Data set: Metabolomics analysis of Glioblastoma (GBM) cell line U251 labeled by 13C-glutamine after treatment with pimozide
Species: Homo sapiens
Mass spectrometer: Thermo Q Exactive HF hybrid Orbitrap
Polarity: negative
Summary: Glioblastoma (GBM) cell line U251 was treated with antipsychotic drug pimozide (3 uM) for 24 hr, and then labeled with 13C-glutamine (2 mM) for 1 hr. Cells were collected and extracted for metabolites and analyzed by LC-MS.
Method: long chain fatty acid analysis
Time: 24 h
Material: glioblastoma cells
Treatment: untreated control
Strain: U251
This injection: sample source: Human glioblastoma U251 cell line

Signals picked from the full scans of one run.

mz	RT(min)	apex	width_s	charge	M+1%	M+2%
225.186	12.45	3.4e6	3	1	16	5
372.161	12.47	7.7e5	3	1	29	4
241.160	12.47	2.4e6	4	1	19	2
415.322	12.50	3.2e6	3	1	29	5
461.328	12.50	1.4e6	3	1	32	7
554.384	12.52	4.0e6	3	1	30	7
568.399	12.52	2.3e6	3	1	31	7
506.326	12.52	1.1e6	3	1	30	5
690.438	12.53	1.6e6	3	1	40	10
509.289	12.54	6.2e6	5	1	28	7
344.281	12.54	7.5e5	3	1	22	5
299.260	12.54	6.5e5	3	1	20	-
358.297	12.54	5.0e5	3	1	22	-
237.186	12.56	5.5e5	3	1	16	-
433.318	12.56	6.2e5	5	-	-	-
297.244	12.57	2.1e6	4	1	20	-
594.379	12.57	1.5e6	3	1	34	8
608.394	12.57	8.7e5	3	1	36	8
447.333	12.57	5.3e5	5	-	-	-
241.160	12.59	8.6e5	3	1	18	-
623.322	12.61	7.8e5	3	1	32	8
464.315	12.61	1.0e7	3	1	27	5
388.279	12.61	4.6e5	3	-	-	-
374.264	12.61	4.4e5	3	-	-	-
387.276	12.62	2.1e6	3	-	-	-
373.260	12.62	2.0e6	3	-	-	-
533.288	12.64	6.6e5	4	1	31	9
567.388	12.64	6.3e5	4	-	-	-
552.367	12.65	3.5e6	4	1	30	-
566.384	12.65	1.9e6	4	-	-	-
368.281	12.66	8.1e5	3	-	-	-
524.300	12.67	1.2e7	8	1	27	6
367.217	12.67	1.6e6	7	1	20	-
549.365	12.67	1.4e6	6	1	32	8
563.381	12.67	1.1e6	6	1	33	8
388.156	12.67	1.7e6	3	1	26	4
546.281	12.68	6.7e5	7	1	29	-
388.253	12.69	2.3e6	5	1	23	5
297.244	12.70	1.6e6	4	1	20	-
387.276	12.72	6.1e5	3	1	22	-
506.289	12.73	5.1e5	3	1	29	7
599.321	12.75	2.7e7	9	1	31	7
667.309	12.77	5.1e5	10	-	-	-
312.255	12.78	6.2e5	3	1	18	11
319.228	12.79	7.0e5	3	1	23	-
227.202	12.79	5.8e5	4	1	15	-
433.318	12.79	5.4e5	3	1	24	-
307.195	12.79	1.1e6	11	1	18	-
681.326	12.79	6.0e5	10	-	-	-
373.260	12.81	2.0e6	3	1	22	10
387.276	12.82	2.4e6	3	1	23	11
299.260	12.83	1.1e6	3	1	20	-
251.202	12.85	1.3e7	3	1	18	6
649.337	12.85	5.6e5	8	1	38	11
435.334	12.86	6.7e5	3	1	28	6
421.318	12.86	8.4e5	3	1	25	-
692.454	12.88	6.6e5	3	1	41	-
271.228	12.89	1.3e7	4	1	18	-
375.254	12.94	4.5e5	3	1	28	-
297.244	12.95	1.2e6	9	-	-	-
411.243	12.97	8.1e5	6	-	-	-
692.454	12.98	5.4e5	3	1	40	-
321.244	13.02	1.9e6	3	1	22	4
227.202	13.03	1.7e6	3	1	15	-
239.202	13.04	6.9e5	3	1	16	-
370.297	13.05	1.7e6	3	1	24	7
384.313	13.05	1.0e6	3	1	24	7
574.316	13.09	5.9e5	8	1	34	8
307.195	13.13	6.3e6	4	1	16	-
510.320	13.13	9.4e5	10	-	-	-
353.216	13.13	7.7e5	7	-	-	-
365.234	13.14	5.8e5	6	-	-	-
339.200	13.14	2.2e6	5	1	23	5
455.269	13.14	1.7e6	3	1	24	-
535.304	13.15	9.3e5	4	1	30	-
295.189	13.15	8.9e5	3	1	19	-
337.206	13.15	7.5e6	3	1	18	-
297.244	13.15	1.2e6	3	1	21	-
461.291	13.15	6.6e5	3	1	33	-
273.207	13.15	5.8e5	3	-	-	-
227.202	13.15	4.7e7	3	1	16	3
309.205	13.15	1.6e6	3	-	-	-
447.275	13.15	7.3e5	3	1	30	-
285.244	13.15	4.9e5	3	1	22	-
455.411	13.15	9.7e5	3	1	33	9
425.327	13.15	4.6e5	4	-	-	-
421.227	13.16	4.5e7	4	1	23	6
694.433	13.16	1.2e6	15	-	-	-
708.448	13.16	8.5e5	6	-	-	-
506.204	13.16	4.9e5	3	1	24	-
503.230	13.16	4.7e5	4	-	-	-
695.436	13.17	4.8e5	15	1	30	-
251.202	13.20	4.3e7	3	1	18	2
319.189	13.20	7.9e5	4	1	22	-
333.205	13.20	5.7e5	4	1	23	-
297.208	13.20	4.9e5	3	-	-	-
503.411	13.21	6.2e5	2	1	38	10
321.244	13.22	9.7e5	3	1	22	6
556.306	13.22	4.6e5	6	1	32	-
423.276	13.24	1.6e6	3	1	26	5
